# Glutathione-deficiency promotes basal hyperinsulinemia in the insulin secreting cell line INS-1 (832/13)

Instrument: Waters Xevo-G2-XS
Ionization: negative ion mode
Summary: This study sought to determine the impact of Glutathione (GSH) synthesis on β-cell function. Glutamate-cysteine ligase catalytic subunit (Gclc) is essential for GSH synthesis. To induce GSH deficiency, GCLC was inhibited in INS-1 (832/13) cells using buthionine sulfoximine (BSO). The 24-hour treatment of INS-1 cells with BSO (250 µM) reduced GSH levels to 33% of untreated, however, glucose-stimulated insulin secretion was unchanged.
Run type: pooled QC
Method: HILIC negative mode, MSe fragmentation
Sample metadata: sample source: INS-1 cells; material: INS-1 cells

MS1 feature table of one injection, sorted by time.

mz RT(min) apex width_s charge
579.208 5.77 1.9e4 5 1
502.115 5.77 1.7e4 4 -
209.058 5.77 9.5e3 4 -
217.001 5.77 5.4e3 6 -
470.155 5.77 2.8e3 12 -
464.085 5.77 2.8e3 6 -
290.088 5.79 5.0e4 10 -
253.087 5.79 3.1e4 4 -
102.055 5.79 1.2e4 3 -
521.099 5.79 5.5e3 11 -
121.028 5.79 5.2e3 5 -
529.195 5.79 4.0e3 8 -
409.115 5.79 3.4e3 5 -
235.074 5.79 3.1e3 5 -
210.058 5.79 3.0e3 84 -
540.186 5.79 2.7e3 5 -
1047.310 5.79 2.3e3 4 -
355.117 5.81 1.1e4 4 -
232.922 5.81 8.3e3 4 -
469.150 5.81 4.9e3 5 -
1142.216 5.81 4.4e3 5 3
119.016 5.81 3.2e3 14 -
259.129 5.81 3.2e3 7 -
208.045 5.81 2.7e3 11 -
352.061 5.81 2.6e3 5 -
361.117 5.83 1.6e4 6 -
487.176 5.83 1.5e4 4 -
454.110 5.83 1.0e4 4 -
528.202 5.83 7.4e3 4 -
251.094 5.83 6.0e3 6 -
203.022 5.83 5.8e3 13 -
363.104 5.83 5.4e3 10 -
227.062 5.84 6.1e4 7 1
405.142 5.84 4.4e4 10 1
167.043 5.84 2.1e4 9 -
221.092 5.84 9.3e3 3 -
656.353 5.84 4.9e3 5 1
295.100 5.84 4.7e3 13 -
365.137 5.84 3.4e3 8 -
99.056 5.84 2.9e3 5 -
333.089 5.84 2.6e3 8 -
549.154 5.84 2.4e3 8 -
307.109 5.84 2.4e3 5 -
481.163 5.86 7.3e4 5 1
314.288 5.86 4.3e4 4 -
649.215 5.86 1.8e4 5 1
329.087 5.86 1.6e4 6 1
118.041 5.86 1.4e4 6 -
395.117 5.86 1.3e4 7 1
101.071 5.86 1.1e4 5 -
985.322 5.86 9.1e3 4 1
296.086 5.86 8.3e3 7 -
125.034 5.86 6.2e3 5 -
84.044 5.86 5.7e3 5 -
1153.371 5.86 5.5e3 4 -
438.271 5.86 4.7e3 6 -
459.168 5.86 4.6e3 4 -
381.102 5.86 4.5e3 9 -
563.165 5.86 4.4e3 8 1
321.127 5.86 4.3e3 8 -
297.140 5.86 4.3e3 6 -
731.221 5.86 3.8e3 5 -
363.099 5.86 3.7e3 13 -
899.271 5.86 3.2e3 5 1
1067.322 5.86 2.7e3 5 1
1199.568 5.88 1.5e4 4 -
291.098 5.88 7.1e3 5 -
431.152 5.88 3.6e3 8 -
579.233 5.88 2.9e3 8 -
461.187 5.88 2.8e3 8 -
104.034 5.89 6.2e4 6 1
231.057 5.89 1.5e4 4 -
508.194 5.89 6.4e3 11 1
74.023 5.89 5.3e3 8 -
423.255 5.89 5.0e3 4 -
871.938 5.89 3.8e3 4 -
354.090 5.89 2.4e3 4 -
186.037 5.91 7.3e3 9 -
185.055 5.91 4.7e3 8 -
552.229 5.91 3.1e3 8 1
455.174 5.91 2.7e3 11 -
303.111 5.93 2.5e4 4 1
131.045 5.93 1.3e4 5 -
450.113 5.93 9.9e3 8 -
446.176 5.93 6.3e3 9 -
113.035 5.93 6.2e3 5 -
268.128 5.93 4.9e3 11 -
302.106 5.93 4.8e3 4 -
332.090 5.93 4.2e3 8 -
366.166 5.93 3.6e3 6 -
430.164 5.93 3.6e3 14 -
216.022 5.93 3.2e3 6 -
364.112 5.93 2.8e3 5 -
135.970 5.93 2.7e3 13 -
114.019 5.93 2.5e3 4 -
410.205 5.93 2.2e3 10 -
366.161 5.95 3.1e3 9 -
357.107 5.95 3.0e3 7 -
489.183 5.95 2.3e3 10 -
449.158 5.96 1.7e4 6 -
